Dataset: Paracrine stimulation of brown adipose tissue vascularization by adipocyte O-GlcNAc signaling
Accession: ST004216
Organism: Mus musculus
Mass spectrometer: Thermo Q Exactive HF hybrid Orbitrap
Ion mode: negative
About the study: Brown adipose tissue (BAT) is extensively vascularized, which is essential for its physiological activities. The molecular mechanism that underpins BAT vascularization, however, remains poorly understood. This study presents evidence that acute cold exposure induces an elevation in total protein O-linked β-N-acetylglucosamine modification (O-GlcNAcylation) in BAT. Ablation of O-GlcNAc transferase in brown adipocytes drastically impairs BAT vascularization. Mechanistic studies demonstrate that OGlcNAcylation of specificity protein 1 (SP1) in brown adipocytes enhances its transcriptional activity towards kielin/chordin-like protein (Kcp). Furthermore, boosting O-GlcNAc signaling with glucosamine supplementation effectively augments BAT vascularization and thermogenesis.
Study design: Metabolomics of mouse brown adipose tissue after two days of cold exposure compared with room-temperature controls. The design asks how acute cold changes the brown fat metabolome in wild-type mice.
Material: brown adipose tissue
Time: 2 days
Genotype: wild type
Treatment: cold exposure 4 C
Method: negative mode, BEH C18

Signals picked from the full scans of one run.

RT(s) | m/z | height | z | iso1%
799 | 101.0244 | 8.7e4 | - | -
800 | 130.0874 | 8.4e4 | - | -
802 | 122.0248 | 9.4e4 | - | -
802 | 174.9561 | 3.2e5 | - | -
802 | 143.9157 | 4.2e4 | - | -
804 | 99.9258 | 3.0e4 | - | -
805 | 101.0244 | 8.4e4 | - | -
805 | 158.9787 | 1.0e5 | 1 | 13
807 | 105.0193 | 4.9e4 | - | -
809 | 112.9857 | 7.3e4 | - | -
809 | 116.0717 | 5.2e4 | - | -
810 | 75.0087 | 3.1e5 | - | -
811 | 121.0296 | 2.0e5 | - | -
811 | 88.9880 | 1.3e5 | - | -
811 | 101.0244 | 8.1e4 | - | -
813 | 158.9787 | 1.1e5 | - | -
813 | 126.9051 | 1.2e5 | - | -
813 | 130.0874 | 7.8e4 | - | -
814 | 121.0296 | 2.1e5 | - | -
814 | 96.9696 | 4.7e4 | - | -
814 | 175.9687 | 1.3e4 | - | -
814 | 101.0244 | 9.2e4 | - | -
815 | 112.9857 | 8.5e4 | - | -
815 | 161.0457 | 8.5e4 | - | -
815 | 130.9923 | 8.0e4 | - | -
816 | 146.9614 | 5.3e4 | - | -
818 | 75.0087 | 3.2e5 | - | -
818 | 116.0718 | 5.4e4 | - | -
819 | 112.9857 | 7.4e4 | - | -
820 | 88.9880 | 1.1e5 | - | -
820 | 179.0561 | 1.5e4 | - | -
821 | 75.0087 | 3.1e5 | - | -
821 | 158.9787 | 1.1e5 | 1 | 3
821 | 116.0717 | 5.6e4 | - | -
822 | 101.0244 | 9.0e4 | - | -
823 | 87.0087 | 2.8e4 | - | -
824 | 130.0874 | 7.6e4 | - | -
824 | 179.0561 | 1.4e4 | - | -
824 | 161.0457 | 8.3e4 | - | -
826 | 158.9788 | 8.5e4 | - | -
